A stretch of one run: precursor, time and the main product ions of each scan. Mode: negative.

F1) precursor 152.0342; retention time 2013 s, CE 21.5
72.9037   3 / 78.9575   6 / 108.0439   5 / 122.0360   4 / 152.0342   100

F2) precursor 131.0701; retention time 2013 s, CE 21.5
85.0278   12 / 85.0644   39 / 87.0437   100 / 113.9251   22 / 131.0702   56

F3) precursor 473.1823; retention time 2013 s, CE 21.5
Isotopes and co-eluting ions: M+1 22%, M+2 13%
68.9943   6 / 71.1692   5 / 71.1741   13 / 71.1778   9 / 112.9842   100

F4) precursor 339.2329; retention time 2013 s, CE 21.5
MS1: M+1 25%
163.1115   4 / 339.2329   100

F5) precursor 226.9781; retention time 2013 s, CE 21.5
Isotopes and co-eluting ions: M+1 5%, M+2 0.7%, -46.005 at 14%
68.9942   8 / 112.9842   100

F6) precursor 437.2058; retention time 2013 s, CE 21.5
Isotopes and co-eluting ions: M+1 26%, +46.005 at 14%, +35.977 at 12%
68.9942   8 / 112.9842   100

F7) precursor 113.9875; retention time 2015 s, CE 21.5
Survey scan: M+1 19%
68.9943   100 / 69.9976   90 / 113.9877   19

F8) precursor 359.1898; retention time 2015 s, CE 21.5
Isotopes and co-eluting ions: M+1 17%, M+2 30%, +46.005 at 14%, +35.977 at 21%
52.9998   32 / 90.9450   32 / 112.9842   53 / 233.1655   100 / 295.1811   78

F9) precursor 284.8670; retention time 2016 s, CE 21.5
112.9842   10 / 158.8898   11 / 252.8770   100 / 284.8665   4

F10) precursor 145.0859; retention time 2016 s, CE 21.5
62.9775   4 / 83.0488   49 / 99.0800   28 / 99.9238   7 / 100.9322   42 /
101.0593   42 / 115.9194   100 / 116.9193   11 / 145.0858   35

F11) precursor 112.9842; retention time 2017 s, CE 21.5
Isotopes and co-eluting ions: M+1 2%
68.9942   100 / 112.9842   9

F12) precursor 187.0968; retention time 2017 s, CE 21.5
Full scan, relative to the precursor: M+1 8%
99.9247   3 / 112.9846   2 / 115.9197   2 / 125.0959   50 / 126.0989   3 /
142.8972   10 / 143.8977   12 / 158.8918   15 / 159.8928   20 / 187.0968   100

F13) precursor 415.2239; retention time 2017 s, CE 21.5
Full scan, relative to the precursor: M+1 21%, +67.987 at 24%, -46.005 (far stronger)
77.9386   78 / 110.8484   66 / 112.9842   100 / 130.0067   60 / 140.1336   57 /
168.9632   66 / 183.7859   62 / 212.9109   99

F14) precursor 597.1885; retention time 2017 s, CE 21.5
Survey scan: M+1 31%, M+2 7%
71.0268   12 / 100.9323   17 / 112.9842   14 / 115.9194   45 / 158.9744   100

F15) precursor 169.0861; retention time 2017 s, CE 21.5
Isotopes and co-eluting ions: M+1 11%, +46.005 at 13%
71.0487   7 / 97.0645   4 / 125.0596   10 / 125.0958   100 / 141.0909   4 /
169.0860   43

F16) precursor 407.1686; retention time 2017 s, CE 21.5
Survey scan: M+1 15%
68.9941   5 / 112.9842   100

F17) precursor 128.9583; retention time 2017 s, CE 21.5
59.9768   17 / 74.9427   14 / 85.0279   100 / 101.0228   34 / 119.0105   16

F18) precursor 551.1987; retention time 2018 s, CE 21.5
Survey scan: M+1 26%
68.9942   11 / 112.9842   100

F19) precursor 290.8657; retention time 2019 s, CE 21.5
164.8879   11 / 258.8757   100

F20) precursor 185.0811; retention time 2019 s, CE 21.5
70.0427   9 / 70.0467   33 / 97.0647   5 / 113.0953   5 / 123.0803   5 /
125.0959   17 / 140.8987   60 / 141.0908   56 / 149.9856   4 / 156.8938   100 /
185.0811   45

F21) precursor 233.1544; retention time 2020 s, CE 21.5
83.0487   2 / 97.0641   2 / 112.9842   10 / 138.9987   27 / 157.8843   6 /
158.8830   3 / 158.8925   5 / 159.0653   3 / 159.8930   7 / 176.9411   1 /
188.9415   6 / 200.8661   3 / 200.9394   21 / 201.8635   2 / 201.9402   24 /
233.1522   100

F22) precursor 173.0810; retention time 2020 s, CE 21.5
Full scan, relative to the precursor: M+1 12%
59.0123   6 / 70.9043   4 / 70.9085   7 / 76.9575   3 / 78.9531   6 /
104.9523   3 / 111.0801   57 / 112.9842   8 / 127.1112   5 / 129.0542   4 /
129.0909   6 / 155.8858   3 / 156.8937   4 / 173.0810   100

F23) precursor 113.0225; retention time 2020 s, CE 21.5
68.9942   100

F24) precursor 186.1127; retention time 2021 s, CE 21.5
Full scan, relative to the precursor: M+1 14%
125.0959   58 / 142.8969   11 / 143.0701   3 / 158.8920   16 / 186.1127   100

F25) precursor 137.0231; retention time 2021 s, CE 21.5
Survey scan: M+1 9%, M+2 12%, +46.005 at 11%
93.0331   92 / 93.0443   34 / 93.0756   9 / 108.0202   23 / 137.0231   100

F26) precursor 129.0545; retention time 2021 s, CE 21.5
61.9868   29 / 85.0279   100 / 101.0231   53 / 129.0548   25

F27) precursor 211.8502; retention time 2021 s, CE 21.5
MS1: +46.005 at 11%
118.9227   4 / 167.1069   5 / 179.8583   100 / 180.8583   42 / 211.8484   16

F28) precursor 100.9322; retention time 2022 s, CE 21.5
57.0332   3 / 100.9321   100

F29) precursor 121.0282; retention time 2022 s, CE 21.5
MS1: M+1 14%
59.8937   2 / 61.9870   3 / 70.9594   5 / 70.9637   8 / 94.0283   6 /
115.1440   2 / 121.0281   100

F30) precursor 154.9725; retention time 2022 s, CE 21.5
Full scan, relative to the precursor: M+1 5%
58.9899   12 / 60.9856   26 / 68.9942   20 / 112.9842   100

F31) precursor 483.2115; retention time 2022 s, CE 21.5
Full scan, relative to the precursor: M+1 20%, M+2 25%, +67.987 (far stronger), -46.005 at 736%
100.9324   25 / 112.9842   50 / 115.9193   44 / 158.9748   100 / 169.8766   13 /
210.1839   16 / 316.9758   16

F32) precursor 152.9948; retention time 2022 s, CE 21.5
78.9574   13 / 84.9260   4 / 94.9233   4 / 96.9681   4 / 109.0284   7 /
109.0644   7 / 114.8675   4 / 152.9947   100

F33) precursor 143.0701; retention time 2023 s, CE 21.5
55.9422   9 / 69.9476   100 / 99.0441   16 / 113.9247   10 / 143.0698   16

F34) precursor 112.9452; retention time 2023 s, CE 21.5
68.9942   100

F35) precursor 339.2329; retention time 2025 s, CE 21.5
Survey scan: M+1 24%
163.1114   4 / 339.2328   100

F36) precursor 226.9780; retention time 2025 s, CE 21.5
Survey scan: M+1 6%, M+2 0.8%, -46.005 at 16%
68.9942   7 / 112.9842   100

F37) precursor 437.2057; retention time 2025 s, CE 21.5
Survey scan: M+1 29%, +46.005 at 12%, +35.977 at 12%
68.9942   10 / 112.9842   100

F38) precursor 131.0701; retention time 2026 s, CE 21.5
65.9638   12 / 85.0642   39 / 87.0438   100 / 93.0970   12 / 99.9242   23 /
113.0230   15 / 113.9245   24 / 114.9841   13 / 131.0701   79

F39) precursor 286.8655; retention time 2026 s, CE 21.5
112.9842   9 / 160.8881   7 / 254.8753   100

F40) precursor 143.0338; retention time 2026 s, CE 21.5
82.0013   62 / 99.0436   100 / 100.0752   85 / 113.9247   94 / 143.0337   98

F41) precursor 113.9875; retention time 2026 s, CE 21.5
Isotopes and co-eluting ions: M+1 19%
59.0487   6 / 68.9942   100 / 69.9976   89 / 113.9875   18

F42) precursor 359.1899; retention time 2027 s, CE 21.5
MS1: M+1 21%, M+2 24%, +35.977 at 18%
112.9843   81 / 140.9314   37 / 233.1657   100 / 268.8569   34 / 295.1815   59 /
359.1863   62

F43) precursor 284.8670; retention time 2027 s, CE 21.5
112.9842   10 / 158.8894   14 / 252.8769   100

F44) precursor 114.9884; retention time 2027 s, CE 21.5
68.9942   100 / 69.9049   8 / 69.9090   34 / 71.0122   4 / 97.9299   7 /
99.9241   32 / 114.9884   10

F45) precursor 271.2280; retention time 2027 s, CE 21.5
69.8798   16 / 112.9842   98 / 271.2278   100

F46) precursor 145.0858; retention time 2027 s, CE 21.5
83.0487   46 / 99.0801   18 / 99.9248   7 / 100.9321   42 / 101.0592   39 /
101.9324   6 / 115.9193   100 / 116.9195   12 / 145.0858   32

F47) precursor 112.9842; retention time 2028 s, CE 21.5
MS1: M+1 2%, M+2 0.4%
68.9942   100 / 112.9842   10

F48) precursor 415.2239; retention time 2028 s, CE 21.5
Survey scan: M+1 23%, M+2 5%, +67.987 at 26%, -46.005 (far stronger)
105.9610   77 / 112.9841   100 / 145.0104   86 / 172.9175   74 / 229.2139   81 /
242.8184   78 / 252.0978   93 / 287.9591   94

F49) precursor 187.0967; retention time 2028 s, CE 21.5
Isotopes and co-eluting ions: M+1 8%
70.0442   3 / 70.0483   8 / 99.9243   4 / 115.9192   2 / 116.9270   3 /
125.0598   2 / 125.0958   46 / 126.0995   3 / 142.8968   10 / 143.0699   2 /
143.1069   2 / 143.8976   13 / 158.8920   14 / 159.8927   19 / 169.0864   2 /
187.0968   100

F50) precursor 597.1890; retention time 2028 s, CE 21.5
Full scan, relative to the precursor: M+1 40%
100.9322   23 / 112.9841   18 / 115.9192   41 / 158.9743   100

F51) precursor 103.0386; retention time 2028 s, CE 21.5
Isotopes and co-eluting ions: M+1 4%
57.0331   100 / 59.0486   26 / 103.0385   23

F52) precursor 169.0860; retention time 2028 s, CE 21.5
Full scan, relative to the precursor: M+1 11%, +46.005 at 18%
70.0438   12 / 70.0481   21 / 71.0485   13 / 83.0485   5 / 97.0644   8 /
125.0592   8 / 125.0958   100 / 169.0860   43

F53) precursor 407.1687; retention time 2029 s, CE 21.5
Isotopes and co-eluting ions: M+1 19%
68.9942   7 / 71.0271   16 / 112.9842   100

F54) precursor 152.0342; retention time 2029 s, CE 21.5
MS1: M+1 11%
78.9575   5 / 108.0441   8 / 109.0642   3 / 120.8953   3 / 122.0358   4 /
152.0340   100

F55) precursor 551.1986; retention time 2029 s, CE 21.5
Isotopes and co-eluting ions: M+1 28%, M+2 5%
68.9942   10 / 112.9842   100

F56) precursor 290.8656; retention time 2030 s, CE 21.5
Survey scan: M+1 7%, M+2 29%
164.8880   10 / 258.8757   100

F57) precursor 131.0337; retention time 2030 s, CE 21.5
85.0283   10 / 85.0644   57 / 87.0436   100 / 113.9245   18 / 131.0336   51

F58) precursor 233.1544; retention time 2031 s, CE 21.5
83.0488   2 / 97.0643   2 / 100.9246   1 / 112.9842   8 / 116.9196   1 /
137.0031   2 / 138.9987   25 / 157.8842   8 / 158.8831   2 / 158.8923   4 /
159.0648   3 / 159.8924   6 / 188.9416   7 / 200.8654   4 / 200.9393   21 /
201.8643   3 / 201.9399   24 / 233.1524   100

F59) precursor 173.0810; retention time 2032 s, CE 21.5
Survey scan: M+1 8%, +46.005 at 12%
59.0122   7 / 76.9573   3 / 78.9529   5 / 89.0228   2 / 111.0801   53 /
112.0832   2 / 112.9844   12 / 127.1115   3 / 129.0541   5 / 129.0906   4 /
129.8781   3 / 155.0699   2 / 155.8854   3 / 156.8939   3 / 173.0809   100

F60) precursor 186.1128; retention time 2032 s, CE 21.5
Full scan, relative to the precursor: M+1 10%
99.9245   3 / 125.0958   63 / 142.8971   14 / 158.8920   20 / 186.1126   100

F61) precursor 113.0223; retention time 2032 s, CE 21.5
68.9942   100

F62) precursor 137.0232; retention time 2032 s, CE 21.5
93.0330   100 / 93.0442   15 / 108.0200   14 / 137.0231   77

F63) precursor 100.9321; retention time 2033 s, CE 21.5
57.0330   3 / 100.9320   100

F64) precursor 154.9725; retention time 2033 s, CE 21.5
58.9899   12 / 60.9856   30 / 68.9942   19 / 112.9842   100

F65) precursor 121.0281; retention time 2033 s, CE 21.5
70.9614   10 / 72.9059   2 / 81.0567   2 / 94.0283   4 / 121.0282   100

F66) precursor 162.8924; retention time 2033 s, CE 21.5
118.9912   3 / 119.0490   4 / 127.9316   1 / 162.8924   100

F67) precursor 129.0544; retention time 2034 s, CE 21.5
61.9866   29 / 85.0278   100 / 101.0228   94 / 116.8840   25 / 129.0540   41

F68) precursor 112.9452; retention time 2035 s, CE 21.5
68.9942   100

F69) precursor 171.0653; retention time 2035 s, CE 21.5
74.9603   27 / 76.9559   30 / 102.9555   11 / 109.0644   9 / 111.0799   7 /
112.9842   91 / 127.0384   8 / 127.0751   100 / 171.0658   35

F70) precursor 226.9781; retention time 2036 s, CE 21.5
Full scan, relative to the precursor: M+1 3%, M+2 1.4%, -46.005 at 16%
68.9942   9 / 112.9842   100

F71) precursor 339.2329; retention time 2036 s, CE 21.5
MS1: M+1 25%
163.1113   4 / 339.2328   100

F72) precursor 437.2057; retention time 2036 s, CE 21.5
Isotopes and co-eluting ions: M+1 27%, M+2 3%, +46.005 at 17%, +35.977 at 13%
68.9942   10 / 112.9842   100

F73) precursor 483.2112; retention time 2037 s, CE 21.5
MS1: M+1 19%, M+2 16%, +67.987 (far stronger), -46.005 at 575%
86.0584   12 / 112.9841   62 / 115.9191   36 / 149.9264   12 / 158.9744   100 /
206.8566   13 / 237.9321   16 / 317.7597   12

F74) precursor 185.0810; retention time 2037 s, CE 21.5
113.0955   5 / 125.0955   19 / 140.8987   67 / 141.0545   6 / 141.0909   58 /
156.8937   100 / 185.0811   37

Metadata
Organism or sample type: Solanum lycopersicum
MS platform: Thermo Q Exactive Plus Orbitrap
Method: C30 reversed phase, negative mode
Extract: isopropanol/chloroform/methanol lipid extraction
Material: roots
Treatment: control (no waterlogging)
Strain: Moneymaker
Sample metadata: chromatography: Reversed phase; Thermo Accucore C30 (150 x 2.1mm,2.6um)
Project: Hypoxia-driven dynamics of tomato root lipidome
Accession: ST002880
